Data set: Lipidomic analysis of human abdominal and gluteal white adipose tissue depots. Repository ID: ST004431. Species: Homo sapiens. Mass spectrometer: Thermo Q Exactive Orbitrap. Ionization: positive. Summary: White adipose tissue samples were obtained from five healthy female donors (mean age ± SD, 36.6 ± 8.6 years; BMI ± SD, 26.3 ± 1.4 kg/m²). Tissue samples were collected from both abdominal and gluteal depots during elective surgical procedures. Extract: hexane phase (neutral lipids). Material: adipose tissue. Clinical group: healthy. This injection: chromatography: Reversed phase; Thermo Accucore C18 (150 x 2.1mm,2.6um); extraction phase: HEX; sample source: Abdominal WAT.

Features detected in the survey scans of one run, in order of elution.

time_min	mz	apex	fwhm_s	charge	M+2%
15.83	583.8799	1.8e5	387	-	-
15.87	696.6145	1.3e6	40	1	-
15.87	701.5699	8.1e5	40	1	-
15.87	670.5991	2.5e5	32	1	-
15.87	505.8641	1.9e5	518	-	-
15.87	717.5433	1.7e5	35	-	-
15.87	479.2624	8.5e4	137	-	-
15.87	729.5893	7.5e4	16	-	-
15.92	441.2981	3.4e5	202	1	-
15.92	451.2308	3.2e5	215	-	-
15.92	779.6161	1.6e5	51	-	-
15.92	349.0604	1.1e5	129	-	-
15.92	507.1386	1.0e5	382	-	-
15.92	391.1077	8.4e4	126	-	-
15.96	810.7182	5.0e5	46	1	-
15.96	753.6010	3.1e5	40	1	-
16.01	620.6347	8.7e5	13	1	-
16.01	912.7668	5.7e5	56	1	-
16.01	917.7214	4.6e5	59	1	-
16.01	815.6724	4.2e5	27	1	-
16.01	642.6168	3.5e5	11	-	-
16.01	844.7063	2.6e5	46	-	-
16.01	641.8385	1.2e5	392	-	-
16.01	943.7363	1.1e5	27	-	-
16.05	748.6454	5.0e5	43	1	-
16.05	420.8855	4.7e5	395	-	-
16.05	493.4256	2.2e5	11	-	-
16.05	342.3734	1.0e5	387	-	-
16.05	938.7824	9.2e4	13	-	-
16.10	812.7311	2.1e5	32	-	-
16.10	410.8567	1.8e5	384	-	-
16.10	521.4571	1.5e5	19	-	-
16.10	874.7498	1.5e5	56	-	-
16.10	270.2794	1.3e5	107	-	-
16.10	822.7196	9.0e4	13	-	-
16.10	709.8258	8.6e4	292	-	-
16.14	467.4097	3.6e5	14	-	-
16.14	879.7053	1.3e5	37	-	-
16.14	465.3938	1.3e5	32	-	-
16.14	800.5629	1.2e5	24	-	-
16.14	328.3577	1.1e5	327	-	-
16.19	883.6782	4.7e5	22	1	-
16.19	439.3793	4.1e5	24	-	-
16.19	809.5863	2.6e5	8	-	-
16.19	937.7503	2.4e5	16	-	-
16.19	519.4412	2.2e5	11	-	-
16.19	782.6851	1.4e5	30	-	-
16.19	853.6899	1.2e5	43	-	-
16.19	809.7050	1.1e5	22	-	-
16.19	546.8321	1.0e5	335	-	-
16.19	719.8548	8.8e4	276	-	-
16.19	257.0998	8.6e4	330	-	-
16.23	932.7910	5.2e5	22	1	-
16.23	911.7361	3.6e5	16	-	-
16.23	801.6802	1.8e5	32	-	-
16.23	478.8444	1.3e5	301	-	-
16.23	692.8355	1.3e5	295	-	-
16.23	754.6542	1.2e5	16	-	-
16.23	848.7341	1.1e5	61	-	-
16.23	1131.8770	1.1e5	13	-	-
16.23	826.5793	1.0e5	14	-	-
16.28	772.6447	1.4e6	14	1	26
16.28	777.6003	5.0e5	16	1	-
16.28	636.6292	5.0e5	13	-	-
16.28	935.7099	4.1e5	19	1	-
16.28	658.6116	3.1e5	13	-	-
16.28	857.6632	3.1e5	19	1	-
16.28	736.7143	2.6e5	22	1	-
16.28	736.5910	2.0e5	19	-	-
16.28	668.6191	2.0e5	11	-	-
16.28	529.4621	1.7e5	13	-	-
16.28	411.1725	1.1e5	295	-	-
16.28	944.7402	1.1e5	46	-	-
16.32	906.7752	9.0e5	22	1	-
16.32	824.6758	6.4e5	14	1	-
16.32	829.6325	2.8e5	11	-	-
16.32	624.8482	2.0e5	290	-	-
16.32	493.1228	1.3e5	485	-	-
16.32	273.1852	1.3e5	333	-	-
16.32	491.4100	1.2e5	14	-	-
16.37	746.6294	1.3e6	13	1	-
16.37	909.6942	7.0e5	19	1	-
16.37	806.6864	3.4e5	35	1	-
16.37	936.8224	2.6e5	11	-	-
16.37	880.7591	2.5e5	22	-	-
16.37	365.1059	2.3e5	456	-	-
16.41	751.5851	4.3e5	13	-	-
16.41	881.7616	2.9e5	30	1	-
16.41	780.6705	2.9e5	41	1	-
16.41	331.0024	2.5e5	426	-	-
16.41	437.3628	2.0e5	24	-	-
16.41	280.1627	1.8e5	301	-	-
16.41	411.3470	1.6e5	27	-	-
16.41	811.6430	1.5e5	33	-	-
16.41	849.7746	1.4e5	234	-	-
16.41	651.8673	1.4e5	306	-	-
16.41	256.9623	1.3e5	253	-	-
16.41	946.7542	1.2e5	41	-	-
16.41	793.7064	1.1e5	22	-	-
16.41	549.4879	1.0e5	16	-	-
16.41	433.3315	9.9e4	13	-	-
16.41	319.2842	9.3e4	11	-	-
16.46	803.6156	8.4e5	14	1	26
16.46	819.5917	3.0e5	11	-	-
16.50	818.7164	3.3e5	22	-	-
16.50	647.5591	3.0e5	11	-	-
16.50	910.8057	2.6e5	11	-	-
16.50	861.6237	1.6e5	11	-	-
16.50	364.3424	1.2e5	363	-	-
16.50	341.3050	9.8e4	25	-	-
16.50	401.2175	8.3e4	25	-	-
16.55	945.7511	1.9e5	70	-	-
16.55	251.0004	1.4e5	250	-	-
16.55	628.5000	1.0e5	27	-	-
16.59	843.6477	8.2e5	16	1	-
16.59	656.6320	7.7e5	14	1	-
16.59	859.6213	2.7e5	19	-	-
16.59	855.7038	2.4e5	49	-	-
16.59	855.7438	2.0e5	52	1	-
16.59	702.8642	1.7e5	269	-	-
16.59	850.7848	1.5e5	242	-	-
16.59	824.7331	1.3e5	54	-	-
16.59	314.2692	1.2e5	384	-	-
16.59	342.8690	9.8e4	285	-	-
16.59	432.2810	9.5e4	33	-	-
16.59	853.7664	9.4e4	14	-	-
16.64	843.7298	8.9e5	16	-	-
16.64	832.7023	3.9e5	24	1	-
16.64	294.9392	3.1e5	247	-	-
16.64	887.6368	2.1e5	14	-	-
16.64	837.6615	1.5e5	16	-	-
16.64	286.2380	1.2e5	384	-	-
16.64	304.1547	1.0e5	459	-	-
16.64	558.8572	9.6e4	14	-	-
16.69	869.6633	9.5e5	14	1	-
16.69	540.4695	8.8e5	35	1	-
16.69	833.6059	5.8e5	14	1	-
16.69	885.6380	2.8e5	14	-	-
16.69	437.8757	2.6e5	392	-	-
16.69	907.7357	2.1e5	43	-	-
16.69	439.1508	1.8e5	400	-	-
16.69	922.7000	1.2e5	27	-	-
16.69	464.8948	9.2e4	33	-	-
16.73	876.7654	5.0e5	65	1	-
16.73	881.7201	3.9e5	41	-	-
16.73	916.7423	3.9e5	59	-	-
16.73	608.6347	3.3e5	19	-	-
16.73	902.7807	3.1e5	78	1	-
16.73	422.8822	1.7e5	226	-	-
16.73	311.9294	1.6e5	579	-	-
16.73	354.8947	1.4e5	223	-	-
16.73	257.1902	1.2e5	237	-	-
16.73	483.3413	9.6e4	30	-	-
16.78	423.1993	4.2e5	310	-	-
16.78	745.5749	4.0e5	25	1	-
16.78	565.6032	2.6e5	11	-	-
16.78	647.3841	8.9e4	27	-	-
16.82	781.6322	1.5e6	35	1	15
16.82	327.0084	7.5e5	403	-	-
16.82	329.0054	7.4e5	453	-	-
16.82	488.8732	3.4e5	363	-	-
16.82	379.9170	3.0e5	653	-	-
16.82	719.5594	2.7e5	16	-	-
16.87	536.4384	1.6e6	19	1	9
16.87	650.6454	1.2e6	14	1	-
16.87	672.6274	7.3e5	14	1	-
16.87	369.1254	5.0e5	584	-	-
16.87	267.1958	3.5e5	459	-	-
16.87	797.6069	3.2e5	32	1	-
16.87	259.1327	1.7e5	263	-	-
16.87	284.9104	1.0e5	357	-	-
16.91	732.6170	6.0e5	11	1	-
16.91	737.5746	4.4e5	11	-	-
16.91	771.5911	4.3e5	27	1	-
16.91	831.6473	1.6e5	44	-	-
16.96	622.6506	2.8e5	11	-	-
16.96	425.1350	2.1e5	456	-	-
16.96	270.9779	2.0e5	418	-	-
16.96	261.1114	1.0e5	46	-	-
16.96	252.9973	9.6e4	19	-	-
17.00	327.0783	8.2e5	456	-	-
17.00	890.7261	4.9e5	16	1	-
17.00	886.6990	2.6e5	35	1	-
17.00	556.8607	2.3e5	392	-	-
17.00	895.6812	2.2e5	33	1	-
17.00	314.1471	1.8e5	406	-	-
17.00	830.6870	1.5e5	76	-	-
17.00	874.6871	1.3e5	24	-	-
17.00	308.2798	9.7e4	379	-	-
17.05	807.6480	9.5e5	27	1	-
17.05	913.6676	7.6e5	13	1	-
17.05	498.9020	5.0e5	408	-	-
17.05	352.8978	3.9e5	395	-	-
17.05	744.6539	3.1e5	11	-	-
17.05	823.6225	2.1e5	22	-	-
17.05	388.3426	1.2e5	330	-	-
17.09	362.9266	8.4e5	448	-	-
17.09	942.7543	6.4e5	19	1	-
17.09	887.6531	5.5e5	27	1	-
17.09	947.7103	3.1e5	13	1	-
